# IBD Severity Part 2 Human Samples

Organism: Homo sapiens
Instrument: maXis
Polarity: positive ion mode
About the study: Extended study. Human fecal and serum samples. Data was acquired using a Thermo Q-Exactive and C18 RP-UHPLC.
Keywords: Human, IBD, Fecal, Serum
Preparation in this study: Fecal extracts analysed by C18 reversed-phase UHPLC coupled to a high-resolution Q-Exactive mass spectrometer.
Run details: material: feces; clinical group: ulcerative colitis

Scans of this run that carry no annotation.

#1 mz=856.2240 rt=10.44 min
strong (>30%): 225.0558 355.0714 356.0716 357.0718 371.1034 373.0944 429.0864 431.0830
medium (5-30%): 207.0348 285.0113 297.0874 299.0721 300.0671 301.0596 302.0686 342.0242 344.2610 358.0648 359.0338 361.0276 362.0274 364.1533 375.1022 445.1239 447.1182

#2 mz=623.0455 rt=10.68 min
strong (>30%): 477.9927 540.0057
medium (5-30%): 115.9630 137.0545 179.1028 249.1047 265.1468 287.9452 331.9580 351.9586 393.9736 413.9803 415.9678 455.9857 475.9958 540.9942 558.0147 559.0402 621.3232

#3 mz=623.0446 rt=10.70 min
strong (>30%): 477.9923 540.0056 558.0155
medium (5-30%): 80.9487 82.9449 101.0615 125.9893 181.0877 197.0777 251.0929 290.9307 331.9580 351.9597 393.9688 455.9858 475.9943 541.0062

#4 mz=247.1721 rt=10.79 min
strong (>30%): 124.0866
medium (5-30%): 83.0603 125.0869 135.9710 148.0873
weak (<5%): 189.1111

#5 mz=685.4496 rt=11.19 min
strong (>30%): 103.9879 132.9856 226.9583 269.1290 381.1763 683.5914

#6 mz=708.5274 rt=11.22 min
strong (>30%): 495.2617 551.3273 607.3918 608.3992 663.4518 664.4575
medium (5-30%): 200.9556 359.1707 439.1977 443.1727 496.2687 519.2893 539.2369 552.3295 609.3955 665.4614
weak (<5%): 123.0405 193.0845 440.2000 497.2624 497.6966

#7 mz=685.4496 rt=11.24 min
strong (>30%): 685.4351

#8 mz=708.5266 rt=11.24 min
strong (>30%): 495.2642 551.3299 552.3342 607.3909 608.3939 663.4519 664.4560
medium (5-30%): 439.1954 496.2710 609.3984 610.3959 665.4644
weak (<5%): 90.9775 125.0203 197.0788 253.1044 369.0602 497.2760 553.3220

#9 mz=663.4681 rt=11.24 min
strong (>30%): 495.2654 551.3286 607.3902
medium (5-30%): 120.9856 158.9638 226.9534 439.2063 440.2069 496.2677 497.2720 552.3338 553.3374 608.3965 609.3979
weak (<5%): 90.9759 218.9190 223.0998

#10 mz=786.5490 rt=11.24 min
strong (>30%): 124.0867
medium (5-30%): 122.0964 125.0912 551.3289 552.3219 607.3851 608.3896 663.4591 664.4498
weak (<5%): 126.0944 132.9892 158.9646 216.9177 226.9469 440.2026 495.2564 544.2360 746.9826 783.5287 783.7277 784.6912

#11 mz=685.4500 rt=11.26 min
strong (>30%): 685.4357

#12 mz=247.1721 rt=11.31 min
strong (>30%): 124.0866
medium (5-30%): 107.0609 148.0861
weak (<5%): 66.0351 83.0607 108.0791 135.9698

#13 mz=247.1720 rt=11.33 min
strong (>30%): 124.0864
medium (5-30%): 66.0337 83.0610 107.0625 125.0879 148.0875 165.1158
weak (<5%): 100.9555 179.0833

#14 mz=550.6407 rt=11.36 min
strong (>30%): 90.9757 103.0176 123.0421 139.0695 148.9801 158.9652 185.0618 193.0804 200.9530 209.0735 217.1189 237.1160 261.1148 265.1076 289.1386 318.9959 357.1721 547.3443 548.3356

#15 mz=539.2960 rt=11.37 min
strong (>30%): 282.2803
medium (5-30%): 123.0425 148.9790 161.0189 179.0668 202.0621 209.0730 226.9523 237.1158 251.1259 281.2913 283.2800 299.3042 301.3108 369.2393 497.2787 537.3516 537.5997
weak (<5%): 537.2681

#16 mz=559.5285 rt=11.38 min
strong (>30%): 90.9739 158.9646 181.0846 226.9501 232.9743
medium (5-30%): 197.0788 251.1239 485.1987 557.4426

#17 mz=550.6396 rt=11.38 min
strong (>30%): 90.9762 123.0412 158.9621 175.0345 226.9497 237.1192 251.1216 265.1029 277.1487 281.1377 288.2075 335.1839 365.1599 483.0006

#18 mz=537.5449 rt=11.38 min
strong (>30%): 282.2791 283.2821
medium (5-30%): 90.9765 156.9886 232.1055 275.1669 281.2925 299.3046 307.1598 453.7779
weak (<5%): 221.0755 223.0955 226.9491 251.1264 268.1221 300.3131 306.1757 323.1469 426.7924 469.2299

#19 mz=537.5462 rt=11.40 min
strong (>30%): 282.2795
medium (5-30%): 90.9757 123.0426 281.2933 283.2822 299.3065 535.3232
weak (<5%): 64.9768 158.9649 177.0871 195.0972 221.0784 226.9520 237.1212 253.1020 254.2576 279.1150 336.8055 363.7891 381.8071 477.3055 497.2767 534.3806

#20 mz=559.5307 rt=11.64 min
strong (>30%): 80.9488 90.9776 121.0630 148.9813 158.9639 179.0693 200.9539 216.9198 226.9534 285.0674
medium (5-30%): 323.1449 557.2936

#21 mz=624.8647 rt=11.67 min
strong (>30%): 622.0297
medium (5-30%): 216.9241 226.9521 623.0328
weak (<5%): 193.0846 209.0798 217.1040 218.9218 223.0892 227.9533 311.1457 350.9629 354.9016 397.1860 468.9722 489.0666

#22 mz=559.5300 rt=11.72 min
strong (>30%): 80.9479 90.9759 158.9631 161.0162 184.9794 197.0753 216.9224 226.9546 325.1234 353.1515 354.9778 357.2013 411.2101 519.2719 557.2504 557.4445

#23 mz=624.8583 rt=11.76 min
strong (>30%): 622.0300
medium (5-30%): 226.9503 623.0348
weak (<5%): 148.9799 158.9634 186.9992 193.0899 216.9307 218.9171 253.1350 279.1561 284.9596 292.9642 401.0773 621.9597 622.3286 623.3246

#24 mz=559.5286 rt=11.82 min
strong (>30%): 64.9768 90.9767 158.9635 209.0776 216.9240 226.9535 267.1147 267.1582 286.9810 557.2870 557.4189

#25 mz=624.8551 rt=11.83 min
strong (>30%): 622.0295
medium (5-30%): 216.9221 226.9505 623.0327 623.3339
weak (<5%): 90.9781 158.9658 279.1255 284.9560 351.1057 351.1775 352.8904 354.9015 394.0913 486.9642 555.2845 558.9987 619.9425

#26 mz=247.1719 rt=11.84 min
strong (>30%): 124.0868
medium (5-30%): 83.0608 125.0893 148.0864
weak (<5%): 66.0327 107.0633

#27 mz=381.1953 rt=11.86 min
strong (>30%): 80.9478 90.9773 107.9661 123.0417 209.0792 315.1900 379.1732
medium (5-30%): 64.9776 76.9966 95.0857 120.9863 121.0618 125.0204 137.0584 147.0018 158.9640 163.0744 175.0309 179.0652 179.1069 181.0829 193.0854 195.1007 205.0859 223.0894 237.1099 261.1092 265.1062 291.1588 295.1530 311.1314 316.1948 321.1673 323.1411 378.2361 379.2158

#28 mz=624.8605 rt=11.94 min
strong (>30%): 622.0289
medium (5-30%): 216.9234 226.9531 352.8982 623.0338
weak (<5%): 158.9630 284.9571 320.9636 371.0957 442.9899 492.9967 555.2335

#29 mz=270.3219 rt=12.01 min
strong (>30%): 186.2232
medium (5-30%): 90.9750 95.0873 102.1291 108.0665 124.0897 132.9891 133.9851 148.0869 151.9429 157.0911 184.2131 189.1166 230.1412 231.1300 240.0479 254.2413

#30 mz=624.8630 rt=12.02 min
strong (>30%): 622.0294
medium (5-30%): 226.9510 623.0327
weak (<5%): 90.9733 158.9636 293.1327 352.8986 362.9233 420.8872

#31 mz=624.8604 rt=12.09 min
strong (>30%): 622.0289
medium (5-30%): 216.9238 226.9514 540.0052 623.0261
weak (<5%): 90.9747 158.9634 184.8895 200.9530 352.9050 353.9542 475.9861 477.9853 541.0083 558.0182

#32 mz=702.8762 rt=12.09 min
strong (>30%): 226.9518
medium (5-30%): 90.9765 158.9639 200.9534 216.9227 260.9534 362.9224 363.9292 430.9185 700.6215

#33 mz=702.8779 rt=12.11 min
strong (>30%): 226.9520
medium (5-30%): 158.9644 294.9366 362.9282 430.9135
weak (<5%): 90.9763 159.9682 200.9499 216.9225 227.9564 258.1280 291.9014 382.9398 498.9026

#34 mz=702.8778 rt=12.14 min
strong (>30%): 226.9520
medium (5-30%): 158.9633 294.9399 362.9274 430.9145
weak (<5%): 90.9767 227.9571

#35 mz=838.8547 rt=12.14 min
strong (>30%): 226.9515 362.9276 430.9135
medium (5-30%): 158.9640 294.9408 363.9321 431.9144 498.9010 566.8874
weak (<5%): 90.9798 364.9340 432.9168 499.9035 634.8774 702.8664 770.8422

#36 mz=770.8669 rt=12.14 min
strong (>30%): 226.9521 362.9258
medium (5-30%): 158.9642 294.9378 430.9153 498.9042
weak (<5%): 227.9559 566.8842

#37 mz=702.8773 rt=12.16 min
strong (>30%): 226.9510
medium (5-30%): 158.9652 294.9398 362.9291 430.9146
weak (<5%): 90.9772 227.9560 362.8505 431.9152

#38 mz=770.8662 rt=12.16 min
strong (>30%): 226.9521 362.9279
medium (5-30%): 90.9774 158.9630 294.9361 430.9157
weak (<5%): 227.9523 298.8687 363.9300 431.9199 500.8437 566.8970

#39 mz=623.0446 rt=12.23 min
strong (>30%): 540.0051 558.0201
medium (5-30%): 214.9165 232.9279 250.9400 331.9557 351.9625 393.9706 395.9786 413.9676 415.9768 455.9861 475.9937 477.9865 541.0035

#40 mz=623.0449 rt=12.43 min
strong (>30%): 477.9895 540.0047
medium (5-30%): 290.9265 331.9535 393.9715 395.9635 413.9754 415.9730 455.9897 457.9778 475.9923 478.9809 541.0120 558.0147

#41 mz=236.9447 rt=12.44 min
strong (>30%): 84.9597 168.9242 183.9128
medium (5-30%): 55.9358 72.9398 74.9313 86.9749 97.9898 102.9714 113.9627 128.9528 131.0000 131.9734 132.9039 132.9290 140.9154 140.9516 145.0163 150.9148 156.8881 158.9274 160.9104 167.0226 167.9171 168.9567 169.9297 178.9234 180.8888 185.9251 186.9349 188.9258 201.9232 203.9380 204.9463 210.9219 213.9234
